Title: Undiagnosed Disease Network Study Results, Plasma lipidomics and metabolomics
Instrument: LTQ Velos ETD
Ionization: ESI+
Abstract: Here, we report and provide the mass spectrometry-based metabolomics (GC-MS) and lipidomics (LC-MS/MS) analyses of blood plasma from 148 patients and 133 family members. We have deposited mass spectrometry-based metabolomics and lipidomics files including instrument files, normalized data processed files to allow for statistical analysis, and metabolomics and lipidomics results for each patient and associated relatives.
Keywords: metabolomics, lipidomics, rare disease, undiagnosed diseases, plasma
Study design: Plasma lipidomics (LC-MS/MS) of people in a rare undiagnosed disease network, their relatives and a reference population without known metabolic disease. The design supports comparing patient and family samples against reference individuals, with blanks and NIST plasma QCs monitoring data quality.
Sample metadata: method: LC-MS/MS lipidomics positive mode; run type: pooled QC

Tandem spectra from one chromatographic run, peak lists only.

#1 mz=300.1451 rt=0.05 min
283.1662 (100), 282.2376 (58), 255.1366 (21), 265.1161 (21), 152.0648 (13), 210.1808 (13), 256.1647 (13), 113.9579 (12), 169.0822 (12), 254.2441 (11)

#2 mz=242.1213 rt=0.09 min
224.1165 (100), 182.1751 (50), 186.9050 (27), 201.0137 (27), 200.2362 (23), 183.1554 (22), 169.0700 (19), 142.0811 (19), 181.1538 (18), 213.2496 (18)

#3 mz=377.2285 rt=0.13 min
278.8510 (100), 296.8634 (89), 340.8285 (39), 128.9531 (28), 365.2732 (22), 336.1914 (22), 103.0500 (21), 256.8870 (21), 135.1517 (20), 100.9568 (20)

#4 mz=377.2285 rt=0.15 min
359.0223 (100), 316.9955 (21), 350.0565 (18), 319.0410 (18), 279.0182 (18), 303.1636 (15), 360.0477 (14), 291.9706 (12), 292.9187 (10), 345.0500 (10)

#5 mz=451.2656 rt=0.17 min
433.0855 (100), 352.9761 (20), 363.9416 (16), 391.0738 (15), 331.1030 (15), 406.8767 (13), 337.1884 (13), 366.7564 (10), 379.3127 (10), 393.3430 (10)

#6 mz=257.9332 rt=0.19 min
241.1091 (100), 240.2195 (46), 239.2330 (24), 197.9448 (13), 226.2257 (12), 217.1063 (8), 221.8556 (7), 199.2419 (7), 212.1818 (7), 135.0494 (6)

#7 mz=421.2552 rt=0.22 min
403.0878 (100), 361.1567 (34), 363.1516 (18), 403.9903 (16), 335.0129 (15), 223.2046 (14), 337.2614 (12), 147.0210 (11), 213.0511 (11), 333.1575 (11)

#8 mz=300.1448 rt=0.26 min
283.1055 (100), 282.1641 (58), 240.1669 (40), 127.0325 (19), 242.0460 (16), 183.1374 (14), 241.0176 (13), 271.9905 (12), 243.2195 (12), 109.1041 (12)

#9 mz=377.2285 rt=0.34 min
296.8639 (100), 278.8519 (81), 340.8278 (30), 260.8623 (25), 323.9951 (15), 344.2248 (15), 292.8705 (13), 358.8326 (13), 358.9655 (13), 100.8882 (13)

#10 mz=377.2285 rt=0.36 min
359.0208 (100), 316.9319 (40), 360.1915 (17), 336.0345 (14), 345.0970 (12), 319.0610 (10), 292.9094 (9), 302.1286 (9), 211.1479 (8), 168.9996 (8)

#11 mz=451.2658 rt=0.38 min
433.1880 (100), 391.0871 (32), 434.1194 (22), 366.1175 (19), 347.0138 (16), 269.0116 (13), 415.3132 (13), 261.2032 (12), 293.2482 (11), 392.7972 (11)

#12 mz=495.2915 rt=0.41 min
439.1185 (100), 477.4376 (40), 435.7467 (26), 426.7166 (24), 397.0172 (24), 463.3129 (23), 451.0463 (22), 406.3266 (21), 476.7030 (21), 421.2580 (17)

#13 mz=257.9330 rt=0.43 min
241.0631 (100), 240.1077 (88), 239.2197 (27), 155.9803 (12), 208.1077 (12), 237.9371 (11), 210.0393 (11), 229.1791 (10), 215.0386 (8), 137.0768 (7)

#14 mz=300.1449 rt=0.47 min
283.1401 (100), 282.1509 (37), 240.1923 (15), 241.0980 (9), 186.1815 (7), 191.1118 (7), 215.0390 (6), 268.1841 (5), 105.9709 (4), 280.9027 (4)

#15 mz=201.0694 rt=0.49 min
183.1157 (100), 88.1166 (60), 158.2059 (38), 141.1520 (38), 142.1385 (37), 159.9929 (26), 165.1299 (23), 169.1502 (23), 159.0080 (15), 108.9253 (15)

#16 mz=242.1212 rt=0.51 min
224.2469 (100), 182.1222 (64), 225.1015 (54), 196.1469 (39), 195.1167 (27), 183.1825 (25), 184.1318 (22), 111.0057 (21), 201.1102 (20), 169.0458 (19)

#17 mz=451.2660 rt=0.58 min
433.1792 (100), 351.2884 (21), 393.1841 (19), 416.0915 (16), 353.0968 (15), 390.8831 (14), 377.2065 (14), 434.1554 (13), 366.0411 (13), 293.2914 (12)

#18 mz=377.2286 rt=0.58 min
278.8507 (100), 296.8642 (96), 260.8616 (46), 256.8905 (39), 292.8724 (24), 144.0630 (20), 264.2853 (16), 213.0733 (16), 264.3041 (15), 244.1745 (15)

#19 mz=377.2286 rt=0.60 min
358.9594 (100), 317.0093 (55), 360.0164 (48), 291.9098 (27), 319.2355 (23), 243.1615 (20), 341.1851 (20), 229.1580 (18), 303.0901 (15), 332.8466 (14)

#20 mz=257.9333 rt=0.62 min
240.1701 (100), 241.1510 (89), 239.1654 (21), 139.9845 (14), 197.9116 (11), 179.0139 (10), 202.1687 (9), 230.2626 (8), 214.0134 (8), 186.1793 (7)

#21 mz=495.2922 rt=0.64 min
477.3829 (100), 439.1992 (72), 435.0834 (24), 307.1516 (21), 459.2264 (17), 267.0409 (14), 476.3679 (12), 435.9892 (12), 462.2548 (11), 310.2702 (11)

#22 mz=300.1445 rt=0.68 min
283.0547 (100), 282.1143 (100), 240.2530 (44), 114.0556 (32), 243.1056 (25), 213.1019 (21), 214.8673 (16), 281.2082 (15), 212.0938 (15), 241.7836 (13)

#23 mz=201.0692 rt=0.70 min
182.9675 (100), 88.0634 (46), 184.1504 (37), 114.9747 (23), 140.8806 (13), 145.0245 (11), 159.1329 (10), 147.1006 (9), 99.0769 (9), 129.0794 (8)

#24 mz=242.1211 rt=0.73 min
224.0761 (100), 224.9913 (33), 214.1015 (27), 200.0753 (20), 207.0562 (16), 181.9836 (13), 135.1586 (13), 185.1319 (11), 98.0555 (10), 167.0242 (10)

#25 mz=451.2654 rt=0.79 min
433.2723 (100), 377.2356 (23), 353.1194 (18), 419.2317 (16), 192.9403 (16), 392.9157 (13), 434.2036 (13), 323.2754 (13), 392.0149 (12), 331.0793 (12)

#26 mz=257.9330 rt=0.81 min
241.0703 (100), 240.1742 (91), 223.0393 (29), 156.2056 (23), 213.1011 (21), 153.0940 (21), 212.1580 (16), 229.2614 (16), 215.9930 (12), 216.7944 (11)

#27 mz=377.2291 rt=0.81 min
296.8643 (100), 278.8521 (98), 260.8615 (36), 256.8911 (27), 340.8296 (24), 316.8232 (19), 123.0798 (15), 248.8804 (13), 95.9425 (13)

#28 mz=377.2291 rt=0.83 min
358.9736 (100), 316.8109 (52), 360.1510 (37), 319.1721 (33), 316.1151 (32), 233.1322 (23), 317.9619 (20), 303.2493 (18), 188.8810 (17), 278.9034 (17)

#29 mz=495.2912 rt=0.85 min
477.2384 (100), 439.2307 (97), 435.3110 (38), 478.1266 (32), 460.2668 (19), 421.3728 (18), 424.1703 (17), 358.8302 (17), 440.2188 (16), 365.2321 (15)

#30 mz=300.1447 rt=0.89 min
282.2335 (100), 283.1519 (100), 240.9641 (25), 123.0817 (19), 240.1053 (18), 209.0184 (15), 242.2780 (14), 268.2748 (13), 228.2107 (11), 265.2146 (10)
